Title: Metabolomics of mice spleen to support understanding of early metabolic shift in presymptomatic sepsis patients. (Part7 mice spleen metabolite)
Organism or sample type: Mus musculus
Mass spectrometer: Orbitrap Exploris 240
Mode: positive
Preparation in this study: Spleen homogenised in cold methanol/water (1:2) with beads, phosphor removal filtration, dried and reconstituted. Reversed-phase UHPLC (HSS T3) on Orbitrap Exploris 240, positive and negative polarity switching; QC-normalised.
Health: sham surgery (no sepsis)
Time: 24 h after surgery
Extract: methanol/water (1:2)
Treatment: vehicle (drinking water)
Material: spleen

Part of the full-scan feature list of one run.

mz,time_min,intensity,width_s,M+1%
651.546,6.69,1.1e6,3,-
651.344,6.69,8.1e5,3,-
885.949,6.69,6.2e5,2,102
560.845,6.69,5.3e5,3,81
602.832,6.69,4.6e5,3,-
651.746,6.69,4.5e5,2,-
651.145,6.69,4.3e5,3,-
483.647,6.69,3.1e5,7,57
609.656,6.70,1.6e6,3,103
267.134,6.70,1.6e6,3,-
241.094,6.70,1.6e6,3,-
435.260,6.70,1.6e6,3,-
185.128,6.70,1.1e6,3,-
160.076,6.70,1.0e6,3,-
157.133,6.70,9.1e5,4,-
710.906,6.70,8.7e5,3,78
592.314,6.70,6.3e5,3,-
592.065,6.70,5.9e5,3,-
788.749,6.70,5.0e5,3,120
711.925,6.70,4.5e5,3,65
255.110,6.70,4.5e5,3,-
582.810,6.70,4.5e5,2,-
777.076,6.70,3.9e5,2,-
474.274,6.70,3.5e5,2,-
626.360,6.70,3.4e5,2,-
630.359,6.70,3.0e5,3,-
480.251,6.71,1.4e6,3,41
336.138,6.71,9.0e5,3,-
332.218,6.71,7.8e5,3,-
788.910,6.71,7.8e5,2,107
749.159,6.71,6.6e5,3,-
412.209,6.71,5.5e5,3,-
749.410,6.71,5.2e5,3,-
591.813,6.71,5.1e5,3,-
366.202,6.71,4.6e5,3,-
267.180,6.71,3.4e5,5,-
397.184,6.71,3.4e5,4,-
748.905,6.71,3.0e5,3,-
789.912,6.71,2.5e5,3,-
104.053,6.71,2.3e5,3,-
527.314,6.72,9.2e5,3,62
628.664,6.72,8.7e5,3,116
419.209,6.72,6.5e5,3,-
799.675,6.72,5.1e5,3,65
554.811,6.72,5.1e5,5,77
664.106,6.72,4.3e5,3,-
565.812,6.72,4.2e5,3,-
167.107,6.72,4.0e5,9,-
73.065,6.72,3.6e5,3,-
799.424,6.72,3.2e5,5,136
393.755,6.72,2.4e5,3,48
601.353,6.72,2.4e5,4,-
520.333,6.73,2.1e6,3,25
237.123,6.73,1.5e6,3,-
378.202,6.73,1.4e6,3,21
582.786,6.73,1.2e6,3,60
817.434,6.73,1.0e6,3,50
259.105,6.73,9.5e5,3,-
817.183,6.73,7.0e5,3,114
275.113,6.73,6.8e5,6,-
654.149,6.73,6.7e5,3,-
654.349,6.73,4.7e5,3,-
713.422,6.73,4.7e5,3,45
186.149,6.73,4.6e5,3,-
309.181,6.73,4.4e5,3,-
285.122,6.73,3.1e5,5,-
229.155,6.73,2.8e5,3,-
653.947,6.73,2.6e5,3,-
786.348,6.73,2.1e5,4,89
551.320,6.73,2.0e5,4,-
649.380,6.74,1.5e6,3,76
318.181,6.74,1.3e6,3,-
407.265,6.74,1.0e6,3,22
357.214,6.74,7.2e5,4,38
400.184,6.74,5.7e5,3,-
315.105,6.74,4.2e5,6,-
612.697,6.74,3.7e5,3,81
492.318,6.74,3.6e5,3,-
306.191,6.74,3.2e5,3,-
453.283,6.74,2.8e5,3,-
473.279,6.74,2.8e5,3,-
435.273,6.74,2.7e5,4,-
510.329,6.74,2.5e5,6,-
784.413,6.74,2.3e5,3,80
547.267,6.75,2.2e6,3,60
243.170,6.75,1.6e6,3,-
490.246,6.75,1.5e6,3,42
283.126,6.75,6.4e5,3,-
340.259,6.75,5.6e5,3,-
206.154,6.75,4.3e5,3,-
123.117,6.75,3.2e5,4,-
164.074,6.75,3.1e5,3,-
302.149,6.75,2.7e5,3,-
654.833,6.75,2.4e5,3,-
781.420,6.75,2.3e5,3,-
251.139,6.76,1.8e6,3,17
490.290,6.76,1.1e6,3,62
273.121,6.76,6.0e5,3,-
132.102,6.76,4.4e5,3,-
174.058,6.76,2.8e5,3,-
158.081,6.76,2.7e5,3,-
322.176,6.76,2.3e5,3,-
460.275,6.76,2.2e5,3,-
528.790,6.77,1.4e6,3,56
309.145,6.77,8.4e5,3,-
193.143,6.77,8.2e5,5,-
291.134,6.77,8.1e5,3,-
180.102,6.77,7.4e5,4,-
580.825,6.77,5.8e5,3,65
319.106,6.77,5.0e5,5,-
362.208,6.77,4.5e5,4,-
331.650,6.77,4.4e5,3,-
310.149,6.77,4.0e5,5,-
117.091,6.77,3.6e5,5,-
233.102,6.77,3.6e5,5,-
633.670,6.77,2.2e5,3,-
803.179,6.77,2.2e5,3,-
662.293,6.77,2.1e5,3,-
803.426,6.77,2.0e5,3,-
293.123,6.77,2.0e5,4,-
605.406,6.79,1.9e6,3,73
564.359,6.79,1.6e6,3,27
355.138,6.79,1.6e6,3,-
333.156,6.79,1.5e6,3,18
403.940,6.79,5.2e5,3,-
413.276,6.79,4.6e5,3,-
444.277,6.79,4.5e5,2,-
707.421,6.79,3.2e5,5,-
435.257,6.79,3.1e5,3,-
489.790,6.79,2.9e5,3,-
401.276,6.80,1.6e6,4,18
347.171,6.80,9.1e5,2,-
527.753,6.80,8.5e5,3,56
423.258,6.80,5.5e5,3,-
215.125,6.80,5.0e5,5,-
595.849,6.80,2.9e5,3,-
299.138,6.81,6.2e5,2,-
483.964,6.81,4.9e5,3,-
260.186,6.81,4.3e5,3,-
199.144,6.81,2.2e5,3,-
394.234,6.81,2.1e5,3,-
295.129,6.82,9.6e5,3,-
679.876,6.82,8.5e5,3,74
415.303,6.82,7.3e5,5,-
352.221,6.82,6.4e5,3,-
496.313,6.82,4.8e5,3,-
660.601,6.82,4.1e5,3,-
817.327,6.82,3.7e5,4,-
817.469,6.82,3.1e5,3,-
824.472,6.82,2.7e5,3,-
713.051,6.82,2.3e5,3,-
595.641,6.83,1.3e6,3,90
608.385,6.83,1.1e6,3,-
612.413,6.83,6.4e5,3,-
573.283,6.83,6.1e5,3,53
433.245,6.83,4.3e5,3,-
271.108,6.83,4.0e5,3,-
817.183,6.83,3.8e5,4,-
372.189,6.83,3.1e5,3,-
504.302,6.83,2.9e5,3,-
834.623,6.83,2.6e5,3,-
834.765,6.83,2.5e5,3,-
660.853,6.83,2.5e5,3,-
143.070,6.83,2.5e5,4,-
973.559,6.83,2.4e5,3,-
715.287,6.83,2.4e5,2,-
817.614,6.83,2.3e5,3,-
953.214,6.83,2.1e5,3,98
210.110,6.84,2.0e6,3,9
905.510,6.84,1.3e6,3,81
316.223,6.84,9.6e5,3,-
188.128,6.84,7.6e5,3,-
605.521,6.84,5.3e5,3,-
338.205,6.84,5.2e5,3,-
604.919,6.84,5.1e5,3,-
611.671,6.84,4.1e5,3,-
350.207,6.84,4.0e5,3,-
152.107,6.84,3.7e5,3,-
332.218,6.84,3.5e5,3,-
153.091,6.84,3.5e5,5,-
892.960,6.84,3.4e5,3,-
652.733,6.84,3.4e5,3,-
761.391,6.84,3.3e5,3,-
639.328,6.84,3.3e5,3,-
185.128,6.84,3.3e5,3,-
769.624,6.84,3.2e5,3,66
202.144,6.84,3.0e5,4,-
622.316,6.84,3.0e5,3,89
379.095,6.84,2.9e5,3,-
84.045,6.84,2.8e5,3,-
453.258,6.84,2.7e5,3,-
125.096,6.84,2.6e5,8,-
135.080,6.84,2.5e5,3,-
612.106,6.84,2.2e5,3,-
824.327,6.84,2.1e5,4,-
557.334,6.85,1.5e6,2,37
605.120,6.85,8.0e5,3,-
95.085,6.85,6.8e5,3,-
761.644,6.85,6.2e5,3,50
290.150,6.85,6.0e5,2,-
